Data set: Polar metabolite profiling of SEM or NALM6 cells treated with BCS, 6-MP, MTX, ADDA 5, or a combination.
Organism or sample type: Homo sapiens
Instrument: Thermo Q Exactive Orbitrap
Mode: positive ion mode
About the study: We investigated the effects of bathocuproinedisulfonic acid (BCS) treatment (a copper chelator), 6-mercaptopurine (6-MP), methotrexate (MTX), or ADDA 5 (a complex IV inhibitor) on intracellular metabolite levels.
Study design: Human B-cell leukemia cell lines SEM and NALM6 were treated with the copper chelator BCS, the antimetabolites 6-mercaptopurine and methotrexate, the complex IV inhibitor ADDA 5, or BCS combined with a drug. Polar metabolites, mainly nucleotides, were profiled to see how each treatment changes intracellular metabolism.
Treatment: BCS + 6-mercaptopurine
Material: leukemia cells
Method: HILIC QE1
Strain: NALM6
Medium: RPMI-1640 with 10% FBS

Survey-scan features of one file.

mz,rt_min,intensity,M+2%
413.082,7.26,1.6e5,-
335.108,7.26,1.4e5,-
172.133,7.26,1.2e5,-
198.149,7.26,1.1e5,-
253.118,7.28,5.4e5,-
310.111,7.28,4.3e5,-
476.140,7.28,2.6e5,-
362.083,7.31,3.6e5,-
239.139,7.31,2.5e5,-
285.108,7.31,2.1e5,-
268.129,7.31,2.0e5,-
337.135,7.31,1.6e5,-
154.061,7.31,1.4e5,-
74.060,7.34,8.7e5,-
411.121,7.34,5.0e5,-
408.113,7.34,4.6e5,-
107.065,7.34,4.4e5,-
78.067,7.34,4.2e5,-
284.106,7.34,2.7e5,-
429.125,7.34,2.1e5,-
120.044,7.34,1.8e5,-
258.128,7.37,6.8e5,-
364.134,7.37,6.3e5,-
197.055,7.37,6.0e5,-
147.028,7.37,5.6e5,-
132.060,7.37,3.2e5,-
309.128,7.37,3.2e5,-
255.058,7.37,2.6e5,-
204.050,7.37,2.2e5,-
86.096,7.37,1.6e5,-
178.122,7.37,1.5e5,-
194.117,7.37,1.5e5,-
259.107,7.42,7.7e5,-
124.081,7.42,7.5e5,-
179.040,7.42,7.3e5,-
305.097,7.42,6.8e5,-
124.999,7.42,6.4e5,-
251.123,7.42,6.3e5,-
342.044,7.42,5.4e5,-
124.093,7.42,5.0e5,-
127.050,7.42,4.9e5,-
255.108,7.42,3.6e5,-
203.055,7.42,2.9e5,-
196.119,7.42,2.1e5,-
258.091,7.45,9.1e5,-
336.052,7.45,9.0e5,-
446.053,7.45,8.0e5,-
444.056,7.45,8.0e5,-
719.057,7.45,7.8e5,-
177.043,7.45,7.6e5,-
448.050,7.45,7.2e5,-
285.046,7.45,5.4e5,-
499.056,7.45,5.2e5,-
391.053,7.45,4.9e5,-
497.059,7.45,4.9e5,-
393.050,7.45,4.5e5,-
442.059,7.45,4.4e5,-
707.074,7.45,3.7e5,-
258.132,7.45,3.6e5,-
501.053,7.45,3.6e5,-
258.222,7.45,3.3e5,-
283.049,7.45,3.0e5,-
204.063,7.45,2.9e5,-
258.000,7.45,2.9e5,-
450.047,7.45,2.4e5,-
98.984,7.45,2.2e5,-
393.102,7.45,2.2e5,-
721.053,7.45,2.1e5,-
432.143,7.45,2.1e5,-
180.086,7.45,1.6e5,-
200.103,7.45,1.4e5,-
150.127,7.45,1.4e5,-
428.093,7.45,1.4e5,-
123.079,7.47,7.8e5,-
85.039,7.47,7.0e5,-
132.070,7.50,7.2e5,-
244.093,7.50,7.2e5,-
149.034,7.50,4.3e5,-
135.095,7.50,3.8e5,-
115.050,7.50,3.6e5,-
132.084,7.50,3.6e5,-
181.037,7.50,3.1e5,-
111.019,7.50,3.0e5,-
132.036,7.50,3.0e5,-
335.037,7.50,2.7e5,-
240.107,7.50,2.2e5,-
170.044,7.50,2.1e5,-
182.092,7.50,2.0e5,-
210.061,7.50,1.9e5,-
137.034,7.50,1.7e5,-
210.087,7.50,1.3e5,-
246.060,7.50,1.2e5,-
183.040,7.50,1.1e5,-
323.094,7.53,9.4e5,-
174.039,7.53,9.2e5,-
227.066,7.53,9.1e5,-
132.080,7.53,7.1e5,-
314.107,7.53,7.1e5,-
199.060,7.53,5.7e5,-
121.039,7.53,4.9e5,-
